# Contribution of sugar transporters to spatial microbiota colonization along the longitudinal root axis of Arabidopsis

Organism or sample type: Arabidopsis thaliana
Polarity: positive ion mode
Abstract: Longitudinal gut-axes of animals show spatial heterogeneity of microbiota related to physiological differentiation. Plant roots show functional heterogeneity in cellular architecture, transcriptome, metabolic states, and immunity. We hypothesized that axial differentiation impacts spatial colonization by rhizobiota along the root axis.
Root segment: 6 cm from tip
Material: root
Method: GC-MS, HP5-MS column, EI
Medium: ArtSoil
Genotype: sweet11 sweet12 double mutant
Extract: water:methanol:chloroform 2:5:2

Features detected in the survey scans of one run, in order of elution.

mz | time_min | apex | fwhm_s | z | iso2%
116.0 | 19.96 | 6.6e3 | 2 | - | -
175.0 | 19.96 | 6.5e3 | 2 | - | -
255.1 | 19.96 | 6.4e3 | 2 | - | -
303.1 | 19.96 | 6.4e3 | 2 | - | -
463.1 | 19.96 | 6.1e3 | 2 | - | -
87.0 | 19.96 | 5.7e3 | 2 | - | -
201.1 | 19.96 | 5.6e3 | 2 | - | -
349.1 | 19.96 | 4.7e3 | 2 | 1 | 15
242.1 | 19.96 | 4.7e3 | 2 | - | -
153.0 | 19.96 | 4.6e3 | 2 | - | -
304.1 | 19.96 | 4.5e3 | 2 | - | -
151.0 | 19.96 | 4.4e3 | 2 | 1 | -
373.1 | 19.96 | 4.3e3 | 2 | - | -
139.0 | 19.96 | 4.2e3 | 2 | - | -
277.1 | 19.96 | 4.1e3 | 2 | - | -
374.1 | 19.96 | 3.3e3 | 2 | - | -
185.0 | 19.96 | 3.3e3 | 2 | - | -
335.1 | 19.96 | 3.2e3 | 2 | 1 | -
83.0 | 19.96 | 3.2e3 | 2 | - | -
111.0 | 19.96 | 3.1e3 | 2 | - | -
377.1 | 19.96 | 2.9e3 | 2 | - | -
256.1 | 19.96 | 2.8e3 | 2 | - | -
154.0 | 19.96 | 2.7e3 | 2 | - | -
67.0 | 19.96 | 2.7e3 | 3 | - | -
88.0 | 19.96 | 2.6e3 | 2 | - | -
310.9 | 19.96 | 2.5e3 | 2 | - | -
405.1 | 19.96 | 2.2e3 | 2 | - | -
279.0 | 19.96 | 1.6e4 | 2 | - | -
399.0 | 19.96 | 1.4e4 | 2 | 1 | -
339.0 | 19.96 | 1.4e4 | 2 | 1 | -
233.1 | 19.96 | 1.2e4 | 2 | - | -
435.2 | 19.96 | 1.2e4 | 2 | - | -
199.1 | 19.96 | 8.3e3 | 2 | 1 | -
459.0 | 19.96 | 7.8e3 | 2 | 1 | -
280.1 | 19.96 | 6.7e3 | 2 | - | -
413.1 | 19.96 | 6.6e3 | 2 | - | -
318.1 | 19.96 | 5.3e3 | 2 | - | -
161.0 | 19.96 | 5.1e3 | 2 | - | -
249.0 | 19.96 | 5.1e3 | 2 | 1 | -
464.2 | 19.96 | 4.6e3 | 2 | 1 | -
250.9 | 19.96 | 4.5e3 | 2 | - | -
85.0 | 19.96 | 4.5e3 | 3 | - | -
187.0 | 19.96 | 4.2e3 | 2 | - | -
235.1 | 19.96 | 4.0e3 | 2 | - | -
99.0 | 19.96 | 3.5e3 | 2 | - | -
285.0 | 19.96 | 3.1e3 | 2 | - | -
443.1 | 19.96 | 3.0e3 | 2 | - | -
467.2 | 19.96 | 2.7e3 | 2 | 1 | 24
290.1 | 19.96 | 2.3e3 | 2 | - | -
299.0 | 19.96 | 2.2e3 | 4 | - | -
537.0 | 19.96 | 2.2e3 | 2 | 1 | -
461.0 | 19.97 | 1.0e4 | 2 | 1 | -
359.1 | 19.97 | 1.0e4 | 2 | - | -
489.1 | 19.97 | 1.0e4 | 2 | 1 | -
475.0 | 19.97 | 9.6e3 | 2 | 1 | -
577.2 | 19.97 | 6.7e3 | 2 | - | -
535.0 | 19.97 | 6.0e3 | 2 | 1 | -
289.1 | 19.97 | 5.8e3 | 2 | - | -
353.1 | 19.97 | 5.3e3 | 2 | - | -
263.1 | 19.97 | 4.7e3 | 2 | - | -
385.0 | 19.97 | 4.3e3 | 2 | - | -
578.2 | 19.97 | 4.1e3 | 2 | - | -
473.0 | 19.97 | 4.0e3 | 2 | 1 | -
491.1 | 19.97 | 3.6e3 | 2 | 1 | 19
477.0 | 19.97 | 3.5e3 | 2 | 1 | 26
487.1 | 19.97 | 3.4e3 | 2 | 1 | -
579.2 | 19.97 | 3.3e3 | 2 | 1 | 20
228.1 | 19.97 | 3.3e3 | 2 | - | -
533.0 | 19.97 | 3.2e3 | 2 | 1 | -
414.1 | 19.97 | 3.1e3 | 2 | - | -
225.0 | 19.97 | 2.6e3 | 2 | - | -
383.0 | 19.97 | 2.5e3 | 1 | 1 | -
386.0 | 19.97 | 2.2e3 | 2 | - | -
270.1 | 19.97 | 4.5e3 | 3 | - | -
563.1 | 19.97 | 3.4e3 | 2 | 1 | -
197.0 | 19.98 | 1.1e4 | 2 | 1 | -
213.1 | 20.01 | 4.0e3 | 2 | - | -
97.1 | 20.01 | 3.5e3 | 2 | - | -
70.0 | 20.01 | 2.4e3 | 2 | - | -
139.1 | 20.01 | 2.1e3 | 2 | - | -
239.2 | 20.02 | 1.7e4 | 2 | 1 | -
201.2 | 20.02 | 8.6e3 | 2 | 1 | -
313.2 | 20.02 | 5.4e3 | 2 | - | -
329.2 | 20.02 | 4.9e3 | 2 | 1 | -
71.1 | 20.02 | 3.9e3 | 3 | - | -
83.1 | 20.02 | 3.7e3 | 2 | - | -
111.1 | 20.02 | 3.3e3 | 2 | - | -
95.0 | 20.02 | 2.9e3 | 2 | - | -
98.0 | 20.02 | 2.8e3 | 2 | - | -
159.0 | 20.02 | 2.7e3 | 2 | - | -
112.0 | 20.02 | 2.3e3 | 2 | - | -
84.0 | 20.02 | 2.2e3 | 2 | - | -
314.2 | 20.02 | 2.2e3 | 1 | - | -
417.1 | 20.02 | 2.9e3 | 2 | 1 | 30
70.1 | 20.10 | 3.8e3 | 2 | - | -
129.0 | 20.10 | 8.2e3 | 3 | - | -
145.0 | 20.10 | 4.7e3 | 2 | - | -
159.0 | 20.10 | 3.9e3 | 2 | - | -
139.1 | 20.10 | 3.1e3 | 2 | - | -
109.1 | 20.10 | 2.7e3 | 3 | - | -
